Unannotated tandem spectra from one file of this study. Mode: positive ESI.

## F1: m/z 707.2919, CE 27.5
70.066 (29), 122.060 (46), 136.076 (27), 144.044 (25), 150.055 (28), 172.039 (123), 204.066 (174), 229.097 (77), 230.104 (53), 231.113 (23), 243.113 (34), 244.120 (25), 257.128 (42), 258.099 (42), 259.108 (57), 271.107 (33), 272.116 (41), 273.123 (114), 289.118 (66), 290.126 (30), 300.111 (51), 301.118 (49), 315.134 (46), 318.121 (39), 333.144 (999), 334.148 (35), 351.155 (150), 550.219 (28)

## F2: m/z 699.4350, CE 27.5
56.965 (161), 199.064 (36), 203.059 (31), 213.080 (72), 217.074 (64), 225.079 (31), 229.074 (85), 231.090 (165), 239.096 (35), 241.111 (90), 243.090 (48), 247.085 (71), 251.095 (62), 255.091 (50), 257.106 (45), 259.122 (162), 269.106 (439), 287.117 (275), 292.121 (41), 333.174 (151), 351.184 (434), 369.195 (922), 370.199 (30), 374.201 (53), 387.205 (999), 388.208 (35), 410.222 (225), 699.438 (282)

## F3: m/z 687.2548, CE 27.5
70.066 (56), 72.082 (22), 86.097 (36), 120.081 (23), 137.060 (27), 162.055 (33), 177.055 (23), 191.070 (35), 192.066 (23), 201.054 (390), 220.052 (75), 235.075 (189), 248.047 (53), 263.070 (241), 264.076 (25), 265.050 (58), 280.073 (105), 291.065 (81), 308.066 (25), 313.107 (56), 323.091 (999), 324.093 (37), 362.103 (30), 392.114 (24), 458.160 (115), 486.155 (214), 488.171 (89), 516.165 (214)

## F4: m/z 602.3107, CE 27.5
55.055 (41), 67.055 (68), 69.071 (30), 79.055 (38), 81.071 (180), 83.086 (33), 84.045 (44), 91.055 (34), 93.071 (73), 95.086 (110), 100.022 (31), 105.070 (48), 107.086 (34), 111.081 (28), 114.038 (63), 116.017 (37), 170.100 (599), 215.048 (30), 216.057 (33), 231.044 (32), 272.119 (116), 277.216 (85), 335.202 (31), 352.231 (154), 370.241 (66), 455.257 (999), 527.279 (45), 602.312 (45)

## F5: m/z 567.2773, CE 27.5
60.025 (9), 67.055 (30), 70.066 (17), 81.034 (11), 81.070 (24), 84.081 (11), 91.055 (14), 157.100 (9), 191.027 (8), 196.181 (9), 216.772 (9), 280.878 (8), 348.157 (11), 384.375 (12), 424.474 (9), 469.202 (16), 567.276 (999)

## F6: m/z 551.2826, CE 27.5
86.097 (5), 184.074 (9), 203.053 (9), 259.078 (12), 303.050 (10), 333.191 (15), 389.229 (16), 551.283 (999)

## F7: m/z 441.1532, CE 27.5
55.055 (55), 56.966 (171), 67.055 (58), 81.071 (189), 84.960 (77), 95.086 (75), 98.976 (999), 110.975 (59), 112.991 (148), 116.986 (613), 128.986 (87), 131.002 (244), 134.996 (200), 149.012 (136), 158.997 (335), 162.991 (58), 173.012 (162), 177.007 (340), 191.023 (145), 202.987 (82), 219.018 (158), 237.029 (203), 244.997 (117), 355.142 (469), 373.153 (492), 397.153 (379), 415.163 (71), 441.156 (170)

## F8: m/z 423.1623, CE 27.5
70.066 (54), 72.081 (31), 84.045 (14), 84.081 (42), 85.029 (10), 86.097 (79), 91.055 (10), 110.072 (11), 119.019 (39), 120.081 (43), 129.102 (17), 136.076 (11), 143.019 (35), 161.030 (63), 200.140 (17), 203.053 (999), 204.057 (14), 243.099 (58), 244.079 (16), 244.100 (11), 277.128 (10), 321.117 (35), 363.130 (11), 423.162 (756)

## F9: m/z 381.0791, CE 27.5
70.066 (63), 84.081 (41), 230.990 (215), 381.080 (999)

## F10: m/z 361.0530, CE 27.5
79.090 (68), 82.963 (66), 84.081 (154), 117.039 (99), 119.019 (140), 145.035 (345), 148.033 (71), 163.045 (116), 189.023 (80), 199.045 (80), 213.025 (169), 301.003 (137), 361.053 (999)

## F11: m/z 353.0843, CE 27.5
92.967 (12), 94.930 (79), 96.929 (65), 141.176 (11), 149.983 (13), 159.854 (12), 164.068 (12), 180.904 (22), 181.854 (12), 190.912 (12), 196.878 (126), 204.870 (27), 218.860 (17), 232.923 (27), 236.871 (20), 250.895 (59), 251.898 (35), 252.894 (30), 353.084 (999)

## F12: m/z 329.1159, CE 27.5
56.050 (22), 70.066 (52), 72.082 (36), 84.045 (64), 84.081 (37), 86.097 (25), 88.040 (25), 98.985 (999), 116.995 (34), 123.044 (22), 130.050 (66), 147.026 (36), 162.022 (27), 165.079 (25), 166.032 (41), 174.992 (86), 175.021 (32), 176.989 (40), 181.032 (23), 190.050 (42), 192.024 (24), 207.047 (136), 224.073 (28), 266.081 (21), 270.078 (31), 300.087 (70), 312.087 (80), 329.116 (142)

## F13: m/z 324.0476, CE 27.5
129.103 (167), 162.055 (390), 164.147 (104), 172.985 (999), 174.858 (95), 192.049 (132), 212.096 (106), 225.283 (96), 324.051 (207)

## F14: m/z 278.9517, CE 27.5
57.071 (31), 67.055 (23), 82.066 (17), 84.081 (121), 93.076 (18), 95.086 (19), 121.029 (17), 128.071 (23), 130.086 (22), 134.989 (24), 136.940 (999), 149.023 (275), 225.122 (22), 278.951 (33)

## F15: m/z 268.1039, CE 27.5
136.062 (999), 268.104 (44)

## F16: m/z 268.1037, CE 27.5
136.062 (999), 268.104 (48)

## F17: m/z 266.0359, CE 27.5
101.009 (18), 119.019 (104), 137.030 (37), 158.999 (11), 177.009 (232), 178.010 (12), 201.009 (12), 217.041 (33), 219.020 (260), 220.021 (18), 225.009 (22), 243.020 (79), 261.031 (999), 262.032 (36)

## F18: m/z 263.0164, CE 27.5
87.030 (64), 94.930 (87), 101.009 (145), 119.020 (354), 131.019 (173), 137.028 (73), 143.019 (299), 155.020 (103), 161.030 (999), 173.030 (188), 191.040 (226), 203.040 (163), 263.017 (691)

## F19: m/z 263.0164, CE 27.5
180.973 (213), 189.102 (294), 260.271 (239), 263.016 (999)

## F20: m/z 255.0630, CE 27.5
55.019 (229), 57.022 (240), 62.983 (420), 70.083 (218), 71.002 (230), 77.915 (219), 78.956 (855), 94.930 (667), 98.985 (764), 116.066 (216), 154.998 (262), 172.922 (999), 178.012 (404), 212.852 (218), 219.020 (309), 236.998 (657), 255.061 (456)

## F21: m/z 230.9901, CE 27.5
57.033 (294), 71.220 (999), 84.045 (368), 88.797 (345)

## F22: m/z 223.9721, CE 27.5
57.001 (179), 70.090 (690), 86.097 (402), 94.930 (448), 164.174 (205), 164.953 (323), 178.194 (182), 208.254 (197), 223.972 (999)

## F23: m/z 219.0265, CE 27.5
69.986 (276), 70.066 (999), 72.081 (414), 116.072 (275), 121.016 (349), 189.134 (742), 219.027 (446)

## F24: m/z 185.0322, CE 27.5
61.960 (230), 70.067 (999), 105.113 (234), 114.843 (263), 118.158 (224)

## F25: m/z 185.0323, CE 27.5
72.082 (288), 86.097 (999), 112.999 (340), 138.063 (420), 147.164 (319)

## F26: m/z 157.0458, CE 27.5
57.936 (37), 74.938 (76), 92.949 (21), 98.976 (35), 100.025 (83), 101.009 (29), 111.056 (36), 115.964 (68), 116.019 (168), 116.972 (133), 116.986 (39), 118.035 (253), 119.019 (194), 133.036 (40), 133.046 (18), 133.975 (49), 134.030 (999), 134.997 (31), 135.032 (32), 136.045 (183), 137.030 (89), 139.035 (36), 150.969 (25), 151.971 (39), 152.040 (203), 152.058 (28), 152.969 (43), 157.046 (222)

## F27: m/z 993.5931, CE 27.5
71.074 (18), 86.097 (227), 98.985 (21), 104.107 (22), 125.000 (153), 184.073 (999), 500.313 (23), 518.324 (237)

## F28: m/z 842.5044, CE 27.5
61.029 (12), 67.054 (15), 69.034 (14), 80.050 (40), 81.070 (16), 85.028 (17), 91.055 (64), 93.070 (13), 119.049 (29), 137.060 (144), 160.051 (14), 201.078 (78), 202.086 (59), 210.148 (12), 214.085 (19), 216.102 (97), 217.109 (32), 230.118 (48), 298.180 (12), 326.174 (14), 328.191 (30), 344.185 (40), 346.201 (999), 347.205 (44), 402.227 (33), 564.280 (44), 680.452 (82), 842.504 (889)

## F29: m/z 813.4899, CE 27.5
146.978 (24), 215.246 (24), 222.850 (25), 389.354 (27), 441.118 (28), 685.199 (29), 752.701 (30), 813.491 (999)

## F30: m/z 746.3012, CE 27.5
70.066 (46), 147.044 (39), 164.071 (39), 167.070 (242), 175.039 (50), 207.081 (64), 234.068 (50), 235.075 (149), 252.078 (46), 253.086 (42), 262.062 (176), 263.070 (185), 280.072 (46), 280.098 (40), 281.080 (111), 294.078 (41), 308.065 (95), 309.073 (88), 313.107 (121), 323.091 (243), 326.078 (61), 330.134 (57), 340.118 (156), 341.102 (389), 358.128 (999), 502.171 (51), 520.181 (169), 746.299 (115)

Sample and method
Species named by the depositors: Portulaca oleracea
Acquired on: Q Exactive
Title: Reference metabolome of Portulaca oleracea, several tissues, redundant spectra removed
